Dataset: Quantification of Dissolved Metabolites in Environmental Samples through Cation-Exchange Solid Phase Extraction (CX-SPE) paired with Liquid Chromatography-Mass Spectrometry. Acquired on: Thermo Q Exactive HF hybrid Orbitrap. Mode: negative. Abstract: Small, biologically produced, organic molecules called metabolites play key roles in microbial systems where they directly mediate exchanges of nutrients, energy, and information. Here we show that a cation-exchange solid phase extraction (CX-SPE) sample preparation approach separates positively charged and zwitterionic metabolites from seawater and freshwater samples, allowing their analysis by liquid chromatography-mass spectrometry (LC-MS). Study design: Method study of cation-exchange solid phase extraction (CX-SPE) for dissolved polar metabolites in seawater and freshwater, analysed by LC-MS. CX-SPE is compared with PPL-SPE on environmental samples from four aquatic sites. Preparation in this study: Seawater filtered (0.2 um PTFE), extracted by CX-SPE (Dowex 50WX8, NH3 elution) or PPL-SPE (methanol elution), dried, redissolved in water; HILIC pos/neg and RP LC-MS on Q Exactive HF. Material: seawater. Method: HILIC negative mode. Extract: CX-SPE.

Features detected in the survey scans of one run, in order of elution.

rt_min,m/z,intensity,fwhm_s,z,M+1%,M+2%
10.51,217.072,3.6e4,23,-,-,-
10.51,108.044,3.5e4,12,-,-,-
10.51,211.074,3.5e4,5,-,-,-
10.53,154.061,1.2e5,27,-,-,-
10.53,200.057,4.6e4,7,-,-,-
10.53,117.045,3.7e4,16,-,-,-
10.55,115.014,3.6e4,8,-,-,-
10.56,141.000,1.4e5,39,-,-,-
10.56,167.053,7.1e4,10,-,-,-
10.56,137.046,4.8e4,9,-,-,-
10.56,93.045,4.2e4,21,-,-,-
10.56,76.003,3.9e4,11,-,-,-
10.59,128.034,7.6e4,49,-,-,-
10.59,112.039,5.8e4,35,-,-,-
10.59,76.987,5.2e4,7,-,-,-
10.59,229.084,4.1e4,16,-,-,-
10.59,92.032,3.6e4,13,-,-,-
10.59,141.030,3.6e4,7,-,-,-
10.61,155.059,1.8e5,26,-,-,-
10.61,127.896,3.9e4,12,-,-,-
10.61,74.961,3.7e4,14,-,-,-
10.63,114.935,1.2e5,10,-,-,-
10.63,125.899,6.1e4,25,-,-,-
10.63,311.902,4.3e4,37,-,-,-
10.64,164.035,4.9e4,13,-,-,-
10.67,114.935,1.3e5,4,-,-,-
10.69,196.064,5.2e4,19,-,-,-
10.69,179.034,4.2e4,8,-,-,-
10.71,135.044,5.0e4,13,-,-,-
10.72,65.997,2.2e5,4,-,-,-
10.72,93.008,1.7e5,6,-,-,-
10.72,134.072,1.3e5,17,-,-,-
10.72,123.019,1.1e5,4,-,-,-
10.72,160.062,9.2e4,4,-,-,-
10.72,188.093,6.6e4,19,-,-,-
10.72,107.037,5.5e4,11,-,-,-
10.72,200.057,5.5e4,37,-,-,-
10.72,169.052,5.3e4,6,-,-,-
10.72,370.869,4.9e4,8,-,-,-
10.72,127.014,4.8e4,13,-,-,-
10.72,241.085,4.3e4,14,-,-,-
10.72,122.071,4.0e4,32,-,-,-
10.79,131.045,7.9e4,10,-,-,-
10.82,259.936,3.7e4,6,-,-,-
10.83,88.039,1.1e5,13,-,-,-
10.83,227.105,7.7e4,12,-,-,-
10.83,145.061,6.3e4,9,-,-,-
10.85,114.935,1.4e5,17,-,-,-
10.85,143.034,8.4e4,12,-,-,-
10.85,167.053,7.5e4,16,-,-,-
10.85,230.105,6.0e4,24,-,-,-
10.85,99.044,4.3e4,43,-,-,-
10.85,126.030,3.9e4,69,-,-,-
10.88,164.035,5.0e4,64,-,-,-
10.88,94.963,4.8e4,10,-,-,-
10.88,92.927,3.6e4,4,-,-,-
10.90,61.027,7.2e4,20,-,-,-
10.90,199.073,5.2e4,15,-,-,-
10.90,203.056,4.8e4,79,-,-,-
10.91,210.059,2.2e5,31,-,-,-
10.91,67.029,1.2e5,29,-,-,-
10.91,207.992,6.0e4,8,-,-,-
10.91,93.019,5.8e4,23,-,-,-
10.91,84.044,4.7e4,37,-,-,-
10.91,417.976,4.2e4,58,-,-,-
10.91,226.074,3.6e4,11,-,-,-
10.93,65.997,1.9e5,28,-,-,-
10.93,138.066,1.8e5,30,-,-,-
10.93,99.019,1.8e5,56,-,-,-
10.93,61.116,1.8e5,18,-,-,-
10.93,111.019,1.5e5,15,-,-,-
10.93,94.029,1.3e5,110,-,-,-
10.93,108.056,1.1e5,21,-,-,-
10.93,76.987,8.2e4,20,-,-,-
10.93,98.035,7.8e4,10,-,-,-
10.93,76.003,7.1e4,12,-,-,-
10.93,84.027,6.6e4,24,-,-,-
10.93,188.057,6.3e4,11,-,-,-
10.93,94.040,5.8e4,52,-,-,-
10.93,79.029,4.7e4,11,-,-,-
10.93,145.983,3.9e4,34,-,-,-
10.95,110.035,2.7e5,37,-,-,-
10.95,162.067,2.4e5,10,-,-,-
10.95,175.062,2.4e5,32,-,-,-
10.95,93.008,1.6e5,30,-,-,-
10.95,149.046,1.6e5,11,-,-,-
10.95,173.083,1.6e5,11,-,-,-
10.95,121.040,1.6e5,29,-,-,-
10.95,187.062,1.5e5,40,-,-,-
10.95,96.056,1.4e5,37,-,-,-
10.95,172.062,1.4e5,34,-,-,-
10.95,164.046,9.8e4,12,-,-,-
10.95,167.053,9.1e4,8,-,-,-
10.95,191.094,9.0e4,10,-,-,-
10.95,69.008,8.2e4,27,-,-,-
10.95,176.082,6.4e4,35,-,-,-
10.95,115.029,6.2e4,8,-,-,-
10.95,94.004,5.7e4,21,-,-,-
10.95,122.071,5.2e4,15,-,-,-
10.95,180.077,5.0e4,19,-,-,-
